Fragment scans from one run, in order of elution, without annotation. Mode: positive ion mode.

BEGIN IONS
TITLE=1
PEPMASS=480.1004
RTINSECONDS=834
126.0918 1
154.0860 1
352.1886 24
353.1917 5
480.1007 100
END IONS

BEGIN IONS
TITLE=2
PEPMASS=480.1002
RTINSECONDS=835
352.1876 22
353.1917 4
480.0995 100
END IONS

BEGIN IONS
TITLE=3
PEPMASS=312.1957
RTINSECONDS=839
79.0549 1
81.0702 2
83.0855 1
95.0855 2
109.1009 6
110.0599 2
112.0753 1
124.0755 2
126.0549 2
128.0702 4
138.0914 2
140.0702 11
154.0860 2
166.0856 14
167.0883 1
292.2269 1
310.2370 100
312.1956 4
END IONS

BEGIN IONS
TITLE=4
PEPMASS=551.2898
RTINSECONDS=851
322.2369 5
533.2787 93
534.2830 33
535.2814 6
551.2897 100
END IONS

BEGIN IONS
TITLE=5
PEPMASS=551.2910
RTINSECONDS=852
322.2372 5
533.2795 89
534.2832 27
535.2825 7
551.2899 100
END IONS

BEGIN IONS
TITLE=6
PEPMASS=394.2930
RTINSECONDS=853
392.2768 88
394.2927 100
END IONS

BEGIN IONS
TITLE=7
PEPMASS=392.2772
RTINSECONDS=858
104.0703 1
392.2763 100
END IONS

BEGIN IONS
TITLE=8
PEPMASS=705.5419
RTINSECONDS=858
104.0705 1
128.0703 6
154.0494 7
170.0805 2
172.0598 3
182.0808 3
184.0732 5
304.2270 5
306.2790 1
322.2375 40
323.2404 8
366.2999 3
384.3104 100
385.3138 24
386.3166 3
394.2914 2
END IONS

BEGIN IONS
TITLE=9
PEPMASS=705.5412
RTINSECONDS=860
128.0704 6
154.0493 6
170.0806 1
172.0600 2
182.0813 3
184.0727 4
304.2263 5
306.2796 2
310.2378 1
322.2370 37
323.2408 7
366.2999 2
384.3103 100
385.3139 22
386.3160 4
394.2914 1
END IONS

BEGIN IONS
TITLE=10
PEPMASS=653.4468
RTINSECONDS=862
184.0731 6
310.2380 1
322.2384 3
332.2191 83
333.2227 15
334.2302 3
344.2191 100
345.2224 19
346.2253 2
485.2472 1
650.4760 2
653.4373 15
END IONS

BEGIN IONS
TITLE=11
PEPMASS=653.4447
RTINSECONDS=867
184.0737 5
310.2372 3
322.2372 5
332.2192 100
333.2222 15
334.2315 3
344.2195 99
345.2225 21
346.2299 2
653.4379 45
END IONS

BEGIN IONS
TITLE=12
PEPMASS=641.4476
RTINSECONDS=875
310.2378 2
322.2365 1
332.2193 100
333.2228 19
334.2265 2
477.2818 1
END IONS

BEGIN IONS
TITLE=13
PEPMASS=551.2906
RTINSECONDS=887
119.0861 9
533.2802 92
534.2831 28
535.2820 8
551.2905 100
END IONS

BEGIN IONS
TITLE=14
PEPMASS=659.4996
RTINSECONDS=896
128.0705 8
140.0706 2
154.0498 11
166.0864 2
170.0812 1
172.0603 4
182.0811 2
306.2425 1
318.2432 3
322.2382 1
324.2532 100
325.2567 21
326.2600 2
336.2532 86
337.2566 19
338.2603 2
END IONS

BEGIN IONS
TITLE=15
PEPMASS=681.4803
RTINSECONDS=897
104.0707 6
118.0861 2
324.2541 2
336.2537 3
342.2996 1
343.3032 1
346.2352 87
347.2389 19
348.2458 2
356.3165 5
357.3200 1
358.2351 100
359.2389 21
360.2431 3
END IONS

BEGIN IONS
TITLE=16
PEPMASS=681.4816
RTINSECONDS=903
104.0708 5
324.2538 3
336.2541 1
346.2355 92
347.2388 19
348.2433 3
356.3160 4
357.3198 1
358.2354 100
359.2388 22
360.2422 3
END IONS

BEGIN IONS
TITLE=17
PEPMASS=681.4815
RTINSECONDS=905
104.0707 3
324.2538 4
325.2549 1
346.2353 96
347.2386 19
348.2417 2
356.3158 3
358.2352 100
359.2383 23
360.2437 3
END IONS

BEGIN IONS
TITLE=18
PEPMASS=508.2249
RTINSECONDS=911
79.0543 1
91.0548 3
93.0701 2
105.0699 2
107.0856 1
117.0705 2
118.0864 100
119.0882 6
129.0694 2
131.0850 2
145.1013 2
157.1001 1
476.1984 1
506.2274 13
508.2251 12
END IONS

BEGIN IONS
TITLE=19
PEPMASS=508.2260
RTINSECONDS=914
79.0549 1
91.0543 4
93.0696 2
105.0699 2
117.0701 2
118.0863 100
119.0886 7
129.0697 2
131.0855 2
133.1008 1
145.1013 1
169.1005 2
171.1161 2
324.2530 1
474.2012 1
506.2270 12
508.2256 15
END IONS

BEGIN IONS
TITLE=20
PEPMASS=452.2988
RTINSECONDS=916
126.0530 5
154.0478 3
450.3192 36
452.2985 100
END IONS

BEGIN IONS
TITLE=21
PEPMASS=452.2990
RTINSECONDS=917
126.0525 5
450.3193 42
452.2985 100
END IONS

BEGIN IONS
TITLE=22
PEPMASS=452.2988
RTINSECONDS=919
104.0712 7
126.0534 7
319.2271 4
392.3174 3
422.2901 4
450.3193 100
452.2991 97
END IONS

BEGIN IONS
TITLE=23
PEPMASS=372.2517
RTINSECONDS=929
104.0705 11
372.2517 100
END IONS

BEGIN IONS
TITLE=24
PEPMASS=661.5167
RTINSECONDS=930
128.0704 1
140.0708 2
324.2535 30
325.2571 6
336.2537 5
337.2567 1
338.2691 100
339.2725 22
340.2756 3
350.2693 2
END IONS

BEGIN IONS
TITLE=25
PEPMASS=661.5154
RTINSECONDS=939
128.0707 2
140.0707 1
184.0733 1
324.2536 45
325.2572 9
326.2602 1
336.2539 2
338.2690 100
339.2723 22
340.2764 3
350.2688 1
END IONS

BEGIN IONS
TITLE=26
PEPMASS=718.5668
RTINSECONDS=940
86.0969 3
104.0709 6
104.1069 1
125.0001 3
168.0789 4
184.0733 100
185.0767 6
338.2699 5
350.2702 1
358.2367 2
360.2513 40
361.2551 7
362.2318 1
368.3172 2
370.3321 3
372.2515 29
373.2548 3
378.2974 1
381.2977 22
382.3019 4
550.5574 2
718.5750 14
END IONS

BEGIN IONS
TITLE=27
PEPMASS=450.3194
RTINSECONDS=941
450.3196 100
END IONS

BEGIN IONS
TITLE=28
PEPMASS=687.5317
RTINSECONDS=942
114.0552 3
128.0707 2
140.0343 3
140.0708 1
184.0737 1
332.2585 1
336.2542 2
338.2691 100
339.2725 23
340.2759 2
350.2692 29
351.2730 7
END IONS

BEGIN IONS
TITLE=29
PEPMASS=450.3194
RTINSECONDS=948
448.3403 17
450.3193 100
END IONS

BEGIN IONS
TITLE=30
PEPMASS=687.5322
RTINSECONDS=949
114.0549 1
128.0707 9
140.0341 1
140.0706 2
154.0497 7
170.0812 1
172.0605 3
182.0813 2
184.0739 1
332.2590 4
338.2692 100
339.2726 23
340.2754 3
350.2692 56
351.2726 13
352.2782 2
360.2516 1
361.2549 1
END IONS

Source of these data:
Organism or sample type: Melophlus (sponge)
Study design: Marine sponges of many genera from several tropical locations were profiled by LC-MS/MS to study bromotyrosine alkaloids and their link to the microbiome. The design is observational, comparing sponge genera, with technical replicate injections per specimen.
Method: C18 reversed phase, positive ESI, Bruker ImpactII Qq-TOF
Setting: Guam
Extract: dichloromethane-methanol (1:1)
Material: frozen sponge tissue
Data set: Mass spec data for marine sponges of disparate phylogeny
